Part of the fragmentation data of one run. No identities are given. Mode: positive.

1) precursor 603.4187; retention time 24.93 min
**40-100%** 603.415

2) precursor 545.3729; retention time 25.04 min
**40-100%** 545.372

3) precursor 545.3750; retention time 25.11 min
**40-100%** 545.370

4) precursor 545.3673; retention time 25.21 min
**40-100%** 545.372

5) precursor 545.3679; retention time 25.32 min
**40-100%** 545.372
**0-10%** 544.365

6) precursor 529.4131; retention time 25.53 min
**40-100%** 529.416
**0-10%** 528.448 529.345

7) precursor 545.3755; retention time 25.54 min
**40-100%** 545.371
**0-10%** 543.358

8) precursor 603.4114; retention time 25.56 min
**40-100%** 603.414
**0-10%** 603.488

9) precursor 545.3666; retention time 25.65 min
**40-100%** 545.371
**0-10%** 543.355

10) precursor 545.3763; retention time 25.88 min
**40-100%** 545.373
**0-10%** 543.355 543.427

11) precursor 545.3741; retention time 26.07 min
**40-100%** 545.371
**0-10%** 543.417

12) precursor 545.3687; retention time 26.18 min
**40-100%** 545.372

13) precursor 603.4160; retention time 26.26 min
**40-100%** 603.413

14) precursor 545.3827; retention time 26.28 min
**40-100%** 543.344 543.435

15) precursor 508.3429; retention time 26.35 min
**40-100%** 506.344
**10-40%** 230.044 508.345
**0-10%** 505.331

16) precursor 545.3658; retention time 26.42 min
**40-100%** 545.371

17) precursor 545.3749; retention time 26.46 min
**40-100%** 545.372
**0-10%** 544.381

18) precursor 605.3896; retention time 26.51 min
**40-100%** 603.413

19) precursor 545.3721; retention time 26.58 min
**40-100%** 545.372

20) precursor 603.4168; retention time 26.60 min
**40-100%** 603.414
**0-10%** 603.497

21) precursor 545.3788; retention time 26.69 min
**40-100%** 545.371

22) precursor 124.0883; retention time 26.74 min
**40-100%** 122.097 124.089
**10-40%** 106.066 107.073 121.090
**0-10%** 108.077

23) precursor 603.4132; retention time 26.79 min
**40-100%** 603.413

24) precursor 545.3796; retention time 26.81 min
**40-100%** 545.372

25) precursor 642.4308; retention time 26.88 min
**40-100%** 642.430

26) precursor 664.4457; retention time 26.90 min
**40-100%** 664.444
**0-10%** 662.456

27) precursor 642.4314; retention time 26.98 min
**40-100%** 642.430

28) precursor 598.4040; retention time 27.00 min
**40-100%** 598.404

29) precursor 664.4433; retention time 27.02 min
**40-100%** 664.444
**0-10%** 598.401 598.903 620.423 620.921 662.464

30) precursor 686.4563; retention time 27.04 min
**40-100%** 686.457
**0-10%** 598.405 620.415 620.916 642.434 642.933

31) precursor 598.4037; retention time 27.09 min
**40-100%** 598.403

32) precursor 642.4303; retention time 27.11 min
**40-100%** 642.431
**0-10%** 576.393

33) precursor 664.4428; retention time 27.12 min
**40-100%** 664.443
**0-10%** 598.402 598.907 620.416 662.454

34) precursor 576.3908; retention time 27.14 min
**40-100%** 576.390
**0-10%** 575.341 575.418

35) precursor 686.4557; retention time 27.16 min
**40-100%** 686.457
**0-10%** 620.419 620.915 621.413 642.931

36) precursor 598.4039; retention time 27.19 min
**40-100%** 598.404

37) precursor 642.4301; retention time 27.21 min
**40-100%** 642.430

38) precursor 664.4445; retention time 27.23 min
**40-100%** 664.443
**0-10%** 144.077 598.405 598.904 620.922 662.460

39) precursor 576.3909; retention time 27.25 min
**40-100%** 576.391
**0-10%** 575.338 575.418

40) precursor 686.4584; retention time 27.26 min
**40-100%** 686.456
**0-10%** 620.417 620.924 642.431

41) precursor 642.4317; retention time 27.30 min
**40-100%** 642.430

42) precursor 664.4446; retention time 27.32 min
**40-100%** 664.444
**0-10%** 598.400 662.467

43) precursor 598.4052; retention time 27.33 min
**40-100%** 598.403

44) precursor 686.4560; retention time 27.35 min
**40-100%** 686.457
**0-10%** 620.416 620.919

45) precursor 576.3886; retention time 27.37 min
**40-100%** 576.392
**0-10%** 226.960

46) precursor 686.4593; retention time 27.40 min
**40-100%** 686.458
**0-10%** 620.420 684.548

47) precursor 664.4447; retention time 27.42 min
**40-100%** 664.444
**0-10%** 598.411 662.458

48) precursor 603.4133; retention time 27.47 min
**40-100%** 603.413

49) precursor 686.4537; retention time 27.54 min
**40-100%** 686.458

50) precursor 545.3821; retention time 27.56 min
**40-100%** 543.358

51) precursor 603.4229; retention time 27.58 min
**40-100%** 603.414

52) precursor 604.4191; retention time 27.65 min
**40-100%** 603.415
**10-40%** 604.421

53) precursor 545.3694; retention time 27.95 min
**40-100%** 545.371

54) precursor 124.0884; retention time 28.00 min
**40-100%** 122.098
**10-40%** 107.072 121.091 124.088
**0-10%** 106.067 108.077 120.082

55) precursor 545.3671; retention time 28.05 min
**40-100%** 545.373
**0-10%** 543.358

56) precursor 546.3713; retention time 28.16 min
**40-100%** 546.375
**0-10%** 226.957

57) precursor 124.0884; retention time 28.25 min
**40-100%** 122.097 124.089
**10-40%** 106.065 107.072 121.091
**0-10%** 108.076 120.082

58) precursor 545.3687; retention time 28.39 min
**40-100%** 545.372
**0-10%** 543.360

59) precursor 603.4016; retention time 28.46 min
**40-100%** 158.963

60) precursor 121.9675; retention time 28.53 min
**40-100%** 106.066 107.073
**10-40%** 120.083
**0-10%** 92.048 108.077

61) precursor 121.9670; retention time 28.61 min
**40-100%** 106.065 107.073
**10-40%** 120.083
**0-10%** 108.078

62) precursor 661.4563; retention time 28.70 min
**40-100%** 661.457
**0-10%** 158.968 226.957

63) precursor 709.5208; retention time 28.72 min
**40-100%** 708.471 708.972 709.522 709.860
**10-40%** 709.479 709.973

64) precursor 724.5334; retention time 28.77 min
**40-100%** 724.534
**0-10%** 226.955 642.441 642.940 701.191 722.507 722.767

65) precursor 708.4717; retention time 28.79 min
**40-100%** 708.470
**0-10%** 226.953 706.505 706.746 706.851

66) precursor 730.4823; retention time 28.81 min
**40-100%** 730.484
**0-10%** 158.966 226.955 709.526 709.854 710.197 728.432 728.511 728.774 728.874

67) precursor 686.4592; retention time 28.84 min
**40-100%** 686.455
**0-10%** 158.967 216.927 226.955 666.824 684.492 684.543 684.744

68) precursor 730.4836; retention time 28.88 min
**40-100%** 730.483
**0-10%** 158.966 226.954 709.526 709.853 710.194 713.005 713.513 716.298 720.109 728.282 728.518 728.565 728.867

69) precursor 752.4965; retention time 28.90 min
**40-100%** 752.495
**0-10%** 226.956 362.928 686.444 735.774 739.314 739.462 739.629 739.705 750.520 750.582 750.683 750.874

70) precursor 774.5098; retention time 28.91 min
**40-100%** 774.509
**0-10%** 226.952 708.467 757.542 759.537 760.098 760.558 761.126 761.484 762.730 762.870 772.305 772.540 772.897

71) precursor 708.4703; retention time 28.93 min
**40-100%** 708.471
**0-10%** 226.957 642.441 691.488 697.974 698.105 706.515 706.697 706.750 706.847

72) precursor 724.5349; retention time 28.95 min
**40-100%** 724.536
**0-10%** 226.958 352.899 701.190 706.504 706.753 712.605 712.873 713.086 722.510 722.648 722.701 722.764 722.865

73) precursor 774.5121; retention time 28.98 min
**40-100%** 774.511
**0-10%** 226.956 430.915 708.463 750.312 754.222 754.899 758.541 759.886 760.517 762.309 772.302 772.542 772.918

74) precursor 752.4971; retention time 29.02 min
**40-100%** 752.497
**0-10%** 226.953 259.208 313.277 362.932 589.490 590.485 686.459 709.862 729.200 737.534 739.497 750.511 750.783

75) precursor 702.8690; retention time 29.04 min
**40-100%** 226.954 362.931
**10-40%** 294.943 430.918 701.187
**0-10%** 158.967 431.922 498.900 700.856

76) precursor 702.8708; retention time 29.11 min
**40-100%** 226.955 362.930
**10-40%** 294.943 430.918
**0-10%** 117.093 158.967 177.113 221.141 363.936 498.904 701.189

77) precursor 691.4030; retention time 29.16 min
**40-100%** 691.405
**0-10%** 133.087 177.114 216.923 226.955 240.117 352.895 420.887

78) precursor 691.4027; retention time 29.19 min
**40-100%** 691.404
**0-10%** 133.086 177.111 216.923 226.955 352.904

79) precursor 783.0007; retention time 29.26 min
**40-100%** 782.997
**0-10%** 117.093

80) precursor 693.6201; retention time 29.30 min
**40-100%** 693.621
**0-10%** 352.291 691.406

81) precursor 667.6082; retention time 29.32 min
**40-100%** 667.605
**0-10%** 352.291

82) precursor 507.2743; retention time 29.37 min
**40-100%** 505.340
**10-40%** 195.005 507.279
**0-10%** 313.276

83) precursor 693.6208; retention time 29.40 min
**40-100%** 693.623
**0-10%** 352.293 691.410

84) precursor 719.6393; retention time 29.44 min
**40-100%** 719.636
**0-10%** 350.276 717.469 717.957

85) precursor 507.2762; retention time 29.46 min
**40-100%** 505.341
**10-40%** 195.005 507.275
**0-10%** 313.275

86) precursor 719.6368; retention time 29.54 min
**40-100%** 719.638
**0-10%** 350.275

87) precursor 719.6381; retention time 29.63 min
**40-100%** 719.636
**0-10%** 350.277

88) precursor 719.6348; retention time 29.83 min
**40-100%** 719.635
**10-40%** 719.496

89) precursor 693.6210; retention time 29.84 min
**40-100%** 693.623
**0-10%** 352.287

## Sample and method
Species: Desmonostoc sp.
Instrument: impact
Strain: Cc2 (strain 142)
Fraction: BB2
Dataset: Fractionation of strain 142 and 5
MassIVE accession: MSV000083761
